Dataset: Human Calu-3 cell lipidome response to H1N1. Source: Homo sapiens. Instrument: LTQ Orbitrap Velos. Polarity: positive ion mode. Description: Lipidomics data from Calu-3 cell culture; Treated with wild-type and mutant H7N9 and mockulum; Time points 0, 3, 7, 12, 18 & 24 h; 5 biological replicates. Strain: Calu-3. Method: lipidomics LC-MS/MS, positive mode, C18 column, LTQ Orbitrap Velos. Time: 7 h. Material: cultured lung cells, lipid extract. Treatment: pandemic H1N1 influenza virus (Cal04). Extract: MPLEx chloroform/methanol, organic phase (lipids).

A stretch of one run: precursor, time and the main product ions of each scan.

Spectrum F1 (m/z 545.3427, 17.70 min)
(184.0707, 100)
(485.1967, 55)
(167.9774, 13)
(133.0841, 7)
(459.2422, 7)
(207.9947, 5)
(291.2277, 5)
(104.1056, 4)
(339.2846, 3)

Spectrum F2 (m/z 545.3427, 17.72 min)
(529.3870, 100)
(485.2237, 84)
(528.3271, 61)
(184.0120, 43)
(441.2635, 9)
(486.4171, 8)
(459.3188, 6)
(207.9113, 3)

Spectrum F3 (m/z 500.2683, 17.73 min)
(457.2263, 100)
(500.2675, 22)
(439.2159, 14)
(337.2693, 4)

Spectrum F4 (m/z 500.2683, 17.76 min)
(439.1969, 100)
(457.2550, 90)
(482.2822, 18)
(439.8676, 3)

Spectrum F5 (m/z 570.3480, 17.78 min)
(552.3895, 100)
(553.4135, 70)
(183.9915, 18)

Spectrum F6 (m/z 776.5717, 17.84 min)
(591.6460, 100)
(759.5095, 33)
(776.5675, 33)
(516.7275, 6)
(758.5295, 6)
(716.7227, 5)
(694.2576, 4)
(744.4567, 4)
(659.2788, 4)
(767.4976, 4)
(657.3424, 3)
(626.5103, 3)
(693.0291, 3)
(560.9690, 3)
(390.0629, 3)

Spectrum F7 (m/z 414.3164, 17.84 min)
(344.9713, 100)
(271.1499, 43)
(326.9602, 29)
(121.0630, 28)
(165.0888, 27)
(133.0841, 10)
(101.0580, 9)
(302.1404, 7)
(111.0421, 7)
(129.0530, 7)
(209.1123, 6)
(385.9397, 6)
(374.7806, 5)
(169.1291, 5)
(169.1038, 5)
(289.7677, 5)
(177.9342, 5)
(187.7767, 4)
(257.2547, 4)
(114.0693, 4)

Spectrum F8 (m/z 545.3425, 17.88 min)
(184.0709, 100)
(104.1057, 57)
(185.0745, 20)
(545.3373, 18)
(527.3222, 11)
(105.1090, 11)
(542.1422, 6)
(508.9634, 6)
(247.8042, 5)

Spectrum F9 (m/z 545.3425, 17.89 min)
(527.4529, 100)
(485.2959, 70)
(526.4015, 51)
(528.5378, 19)
(184.0624, 17)
(433.2254, 12)
(487.4336, 12)
(501.7584, 8)
(510.4355, 6)
(459.2774, 6)
(500.7534, 6)
(493.3919, 6)
(437.4498, 5)
(509.2697, 5)
(536.5368, 5)
(415.1045, 5)
(486.3191, 4)
(499.4657, 4)
(431.4429, 4)
(489.1678, 3)

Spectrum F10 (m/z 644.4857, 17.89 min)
(133.0842, 100)
(177.1096, 29)
(117.0894, 14)
(257.2440, 4)
(97.1000, 4)
(221.1351, 4)
(131.0685, 4)
(111.1155, 4)
(169.1925, 3)

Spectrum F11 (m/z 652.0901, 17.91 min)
(143.0682, 100)
(115.0739, 44)
(184.0706, 34)
(171.0628, 22)
(547.0453, 8)
(133.0840, 6)
(596.2136, 6)
(114.0705, 4)
(258.2673, 4)
(582.2602, 4)
(144.8744, 4)
(386.9570, 4)
(316.0199, 4)
(375.3724, 4)
(303.3059, 4)
(316.3397, 4)
(215.8466, 4)
(273.3173, 4)
(157.0324, 4)
(217.7578, 4)
(131.0775, 3)
(109.0496, 3)
(171.9529, 3)

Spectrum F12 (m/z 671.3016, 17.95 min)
(653.3309, 100)
(597.2708, 25)
(615.3184, 12)
(654.4038, 4)

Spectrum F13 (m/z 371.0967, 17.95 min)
(195.0334, 100)
(116.9666, 45)
(285.0059, 31)
(268.9461, 9)
(266.9954, 5)
(355.0654, 4)
(310.9920, 3)
(299.0571, 3)
(118.9820, 3)

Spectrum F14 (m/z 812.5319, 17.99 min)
(725.6298, 100)
(207.9176, 82)
(605.6758, 78)
(627.6635, 56)
(714.6576, 41)
(645.6411, 11)
(794.5607, 9)
(727.4464, 7)
(752.1992, 6)
(726.5177, 5)
(340.2905, 5)
(721.6410, 5)
(184.0499, 4)
(795.5225, 4)
(724.4696, 4)
(454.3065, 4)
(751.0854, 3)

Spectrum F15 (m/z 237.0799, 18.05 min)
(195.0334, 100)
(116.9666, 81)
(134.9769, 10)
(133.0631, 10)
(237.0806, 6)
(117.0684, 3)

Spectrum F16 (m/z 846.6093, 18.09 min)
(661.6238, 100)
(564.1809, 12)
(759.6125, 12)
(662.4998, 10)
(811.4463, 8)
(785.3021, 7)
(562.2782, 6)
(812.3341, 4)
(828.7815, 4)
(828.1206, 4)
(603.5320, 4)
(605.5834, 4)
(639.7378, 4)
(810.5718, 3)
(679.4008, 3)
(774.3345, 3)

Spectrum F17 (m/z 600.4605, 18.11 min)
(133.0841, 100)
(177.1096, 27)
(117.0894, 12)
(97.0999, 4)
(257.2436, 4)
(131.0685, 4)
(111.1153, 4)
(221.1350, 3)
(169.1927, 3)

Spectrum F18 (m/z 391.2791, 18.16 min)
(279.1201, 100)
(148.9748, 78)
(113.0812, 27)
(261.1649, 19)
(166.9528, 16)
(373.2115, 9)
(335.0456, 8)
(71.0923, 7)

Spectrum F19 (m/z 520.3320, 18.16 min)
(184.0706, 100)
(104.1057, 47)
(520.3316, 15)
(502.3215, 8)

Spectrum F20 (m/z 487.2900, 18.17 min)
(375.1669, 100)
(431.2286, 20)
(319.1050, 19)
(487.2827, 4)

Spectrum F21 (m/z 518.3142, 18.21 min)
(146.9798, 100)
(313.2696, 72)
(459.2422, 51)
(518.3095, 5)
(104.1058, 3)

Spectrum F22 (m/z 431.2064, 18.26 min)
(431.2056, 100)
(98.9831, 20)
(225.0410, 12)
(208.9503, 9)
(225.0642, 4)
(117.0684, 4)
(210.9472, 4)
(161.0704, 3)
(95.0246, 2)
(337.1883, 2)
(320.9155, 2)
(281.1268, 1)
(318.9187, 1)
(91.0532, 1)
(140.9845, 1)

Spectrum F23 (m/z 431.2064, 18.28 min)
(320.8901, 100)
(225.0016, 56)
(318.9363, 53)
(375.2350, 18)
(413.1465, 12)
(208.9355, 11)
(337.2699, 9)
(161.1279, 7)
(281.1752, 4)
(385.2643, 4)
(311.2624, 4)
(343.0261, 4)
(327.1714, 4)
(210.9368, 3)
(237.1255, 3)

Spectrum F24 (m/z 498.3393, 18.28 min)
(184.0709, 100)
(185.0744, 41)
(186.0751, 29)
(498.3392, 7)
(365.0159, 7)
(366.0168, 5)
(104.1059, 4)
(480.3280, 4)

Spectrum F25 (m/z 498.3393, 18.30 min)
(480.3652, 100)
(184.0069, 66)
(185.0328, 34)
(186.0335, 21)
(481.3978, 9)
(498.3327, 4)

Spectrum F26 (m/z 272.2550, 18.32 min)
(255.2014, 100)
(62.0646, 23)
(254.2862, 21)
(211.2049, 5)

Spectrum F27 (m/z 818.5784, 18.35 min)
(633.6121, 100)
(731.6552, 30)
(800.5685, 11)
(720.6191, 10)
(774.3217, 9)
(757.3290, 7)
(801.6670, 6)
(556.4410, 5)
(724.6362, 4)
(730.5303, 4)
(787.0731, 4)
(746.4318, 4)
(659.9441, 4)
(184.0764, 4)
(546.8352, 4)
(535.7848, 4)
(743.3734, 3)
(695.8387, 3)
(729.6891, 3)

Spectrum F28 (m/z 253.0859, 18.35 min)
(108.9251, 100)
(229.9204, 89)
(168.9816, 81)
(116.9664, 77)
(109.0997, 37)
(195.0330, 36)
(95.0843, 33)
(239.9158, 30)
(132.9611, 30)
(123.1155, 27)
(235.2015, 19)
(137.1302, 18)
(126.9352, 18)
(150.9537, 14)
(207.2074, 14)
(138.9911, 14)
(192.9995, 13)
(121.0994, 13)
(137.0940, 13)
(151.1462, 12)
(105.0323, 11)
(197.1267, 10)
(111.0786, 10)
(140.9901, 9)
(97.0999, 8)
(151.1101, 8)
(120.9806, 7)
(235.1613, 7)

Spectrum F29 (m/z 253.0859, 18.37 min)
(235.1154, 100)
(194.9843, 63)
(210.9760, 52)
(193.0253, 34)
(59.0747, 23)
(217.1819, 18)
(207.2104, 14)
(123.1245, 8)
(169.0294, 6)
(137.1325, 6)
(175.0208, 5)
(125.0948, 5)
(165.1690, 5)
(177.0294, 4)
(109.1207, 4)
(111.1024, 4)
(150.9867, 3)
(179.2210, 3)
(139.1576, 3)
(191.1804, 3)

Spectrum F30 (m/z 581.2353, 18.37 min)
(525.1728, 100)
(581.2349, 78)
(393.0815, 16)
(469.1113, 12)
(337.0192, 5)

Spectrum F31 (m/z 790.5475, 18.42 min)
(605.5437, 100)
(591.3254, 39)
(773.5946, 34)
(518.2603, 7)
(772.5159, 6)
(606.6339, 4)
(692.6599, 3)
(459.3910, 3)

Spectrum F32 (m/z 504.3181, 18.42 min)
(363.2843, 100)
(375.1669, 45)
(431.2271, 24)
(108.0432, 10)
(95.0842, 9)
(109.0998, 5)
(121.0996, 4)
(93.0693, 4)
(104.1054, 3)
(107.0849, 3)
(319.1053, 3)

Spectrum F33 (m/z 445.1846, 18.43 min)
(445.1840, 100)
(389.1224, 14)
(271.2018, 12)
(279.1107, 12)
(223.0486, 10)
(215.1400, 8)
(333.0605, 7)
(335.1729, 6)
(257.0303, 3)
(159.0782, 3)
(213.1608, 2)
(193.0384, 2)
(297.1210, 2)
(243.1713, 2)
(111.0191, 2)
(241.0590, 2)
(147.1149, 1)
(241.1916, 1)
(359.0241, 1)
(175.0492, 1)
(341.0140, 1)
(121.0996, 1)
(197.1297, 1)
(156.9792, 1)
(177.0644, 1)
(163.0495, 1)
(205.0374, 1)

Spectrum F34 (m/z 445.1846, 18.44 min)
(389.1603, 100)
(335.1162, 64)
(271.1613, 37)
(241.1712, 25)
(333.0507, 18)
(215.0987, 14)
(279.0817, 13)
(429.1194, 7)
(353.2691, 6)
(243.1408, 3)

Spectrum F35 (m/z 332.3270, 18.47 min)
(119.0841, 100)
(332.3270, 47)
(212.2343, 20)
(91.0531, 4)
(290.2438, 3)
(240.2652, 3)

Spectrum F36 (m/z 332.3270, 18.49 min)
(212.2268, 100)
(119.0262, 97)
(290.2574, 41)
(314.2492, 29)
(214.2387, 28)
(315.2506, 25)
(286.8002, 10)
(297.2360, 6)
(300.3126, 5)
(164.1877, 5)
(240.2495, 5)
(248.0230, 5)
(275.3211, 4)
(274.1917, 4)
(255.1561, 3)
(136.0628, 3)

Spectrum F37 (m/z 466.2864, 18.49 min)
(325.2694, 100)
(104.1057, 32)
(184.0706, 14)
(240.0960, 11)
(181.0235, 7)
(294.2751, 7)
(155.0083, 5)
(251.2339, 4)

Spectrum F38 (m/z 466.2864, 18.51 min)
(448.3228, 100)
(325.2934, 23)
(449.3681, 9)
(181.1422, 3)

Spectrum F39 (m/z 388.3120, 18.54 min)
(371.2060, 100)
(269.1628, 41)
(370.2898, 29)
(332.9524, 12)
(328.1526, 10)
(299.2932, 6)
(343.2893, 6)
(352.2663, 5)
(254.0818, 4)
(163.0957, 4)
(308.0463, 4)
(207.0707, 4)
(327.2279, 4)
(292.1721, 4)
(314.2725, 3)
(378.1842, 3)
(310.2343, 3)

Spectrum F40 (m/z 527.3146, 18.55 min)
(510.3600, 100)
(454.1726, 45)
(398.1204, 45)
(191.1275, 36)
(509.5307, 23)

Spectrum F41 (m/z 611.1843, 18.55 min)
(259.0094, 100)
(447.1631, 75)
(117.0085, 68)
(356.0660, 50)
(279.1104, 44)
(355.0649, 39)
(179.0442, 28)
(215.1397, 26)
(271.2017, 26)
(165.0288, 23)
(149.0348, 23)
(377.0864, 23)
(223.0486, 21)
(611.1825, 17)
(181.0232, 14)
(221.0813, 14)
(523.0966, 14)
(161.0339, 13)
(285.0069, 11)
(321.0257, 11)
(485.1782, 10)
(335.1719, 9)
(286.0057, 9)
(159.0777, 9)
(241.1915, 9)
(299.0574, 8)
(300.0570, 7)
(493.0921, 6)

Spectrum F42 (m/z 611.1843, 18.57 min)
(447.1703, 100)
(258.9452, 96)
(523.2050, 81)
(356.0295, 57)
(579.2465, 42)
(355.0527, 36)
(405.0903, 26)
(533.2142, 17)
(555.2256, 10)
(593.2640, 9)
(180.9965, 8)
(271.2437, 8)
(353.2373, 7)
(515.2839, 6)
(241.2080, 6)
(594.1735, 6)
(577.9428, 5)
(553.2181, 4)
(281.1658, 4)
(473.3648, 4)
(602.3406, 4)
(377.2613, 3)

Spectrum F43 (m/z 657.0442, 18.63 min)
(639.4981, 100)
(572.2944, 89)
(600.3780, 79)
(596.5626, 42)
(638.3318, 40)
(597.3946, 38)
(391.0773, 35)
(537.5315, 30)
(601.3028, 30)
(470.8142, 25)
(373.0794, 22)
(398.3174, 21)
(516.4617, 20)
(477.4083, 20)
(619.1039, 18)
(554.7964, 18)
(457.3265, 17)
(615.1713, 17)
(387.2416, 17)
(640.5070, 16)
(553.4009, 15)
(487.3696, 14)
(519.2295, 14)
(583.3345, 13)
(571.2720, 13)
(543.4622, 13)
(381.0908, 13)
(620.5809, 12)

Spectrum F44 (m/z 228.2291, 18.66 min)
(211.2560, 100)
(88.0661, 76)
(193.2261, 56)
(186.2246, 34)
(128.1367, 27)
(116.0201, 25)
(175.1561, 25)
(130.0846, 21)
(169.0833, 20)
(197.0061, 19)
(183.1375, 16)
(165.9168, 15)
(163.2040, 12)
(184.0533, 10)
(125.1276, 9)
(97.1349, 7)
(173.8860, 7)
(128.9662, 7)

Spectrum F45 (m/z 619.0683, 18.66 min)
(127.0737, 100)
(573.0639, 68)
(109.0635, 46)
(99.0429, 24)
(517.0377, 21)
(99.0793, 12)
(155.0682, 11)
(305.9768, 7)
(173.0786, 4)

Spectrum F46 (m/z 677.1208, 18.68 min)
(515.3101, 100)
(184.0702, 75)
(565.1588, 16)
(621.2122, 13)
(564.1562, 12)
(496.8241, 11)
(133.0837, 10)
(622.3012, 10)
(343.2549, 10)
(451.7636, 10)
(271.7818, 9)
(238.0809, 9)
(104.1050, 9)
(437.5313, 9)
(615.5572, 9)
(287.1527, 8)
(368.2119, 8)
(342.3057, 8)

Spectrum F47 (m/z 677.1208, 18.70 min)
(659.1933, 100)
(620.3009, 96)
(515.4931, 50)
(621.3659, 40)
(616.3437, 23)
(592.2269, 22)
(632.5727, 21)
(628.4231, 20)
(644.9649, 18)
(591.4230, 16)
(617.2509, 13)
(519.3604, 13)
(619.3614, 12)
(244.0731, 12)
(571.3714, 11)
(615.5259, 11)
(534.3564, 11)
(593.0884, 10)
(543.2610, 9)
(601.1442, 9)
(184.0660, 9)
(635.0276, 9)
(630.8365, 8)
(458.1832, 8)
(573.4695, 8)
(451.3830, 8)
(533.0220, 8)
(497.4073, 8)

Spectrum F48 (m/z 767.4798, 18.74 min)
(616.5465, 100)
(750.6674, 47)
(528.4123, 39)
(296.1483, 34)
(676.6133, 33)
(440.3587, 32)
(619.4729, 32)
(484.5031, 30)
(500.4475, 26)
(633.4454, 23)
(632.6234, 22)
(669.6134, 19)
(515.3513, 19)
(660.4938, 16)
(472.4256, 16)
(340.3367, 15)
(384.3169, 14)
(428.4268, 14)
(310.2849, 13)
(471.3551, 13)
(704.5809, 13)
(691.8115, 13)
(559.4938, 11)
(544.4499, 11)
(456.7289, 11)
(354.3283, 10)
(427.3080, 10)
(618.5089, 10)

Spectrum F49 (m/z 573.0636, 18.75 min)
(109.0634, 100)
(573.0630, 55)
(517.0378, 37)
(127.0737, 27)
(511.2130, 19)
(167.9773, 9)
(184.0703, 7)
(512.2142, 7)
(104.1058, 5)
(133.0847, 5)
(185.9883, 4)
(185.0764, 3)

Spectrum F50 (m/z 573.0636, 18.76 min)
(555.4138, 100)
(511.3352, 48)
(564.3824, 27)
(554.3408, 25)
(513.3976, 24)
(516.5561, 16)
(512.3339, 15)
(556.4388, 15)
(530.4429, 12)
(487.9374, 11)
(517.2581, 11)
(537.4080, 10)
(313.3076, 9)
(528.7756, 9)
(514.4437, 9)
(565.6345, 8)
(529.7220, 8)
(261.1124, 8)
(552.1227, 8)
(411.3585, 8)
(567.0283, 7)
(485.4778, 7)
(531.2136, 7)
(453.3152, 6)
(440.9659, 6)
(475.3663, 6)
(510.0774, 6)
(495.2769, 6)

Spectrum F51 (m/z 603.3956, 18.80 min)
(545.3459, 100)
(518.3115, 48)
(585.2293, 5)
(529.5101, 4)
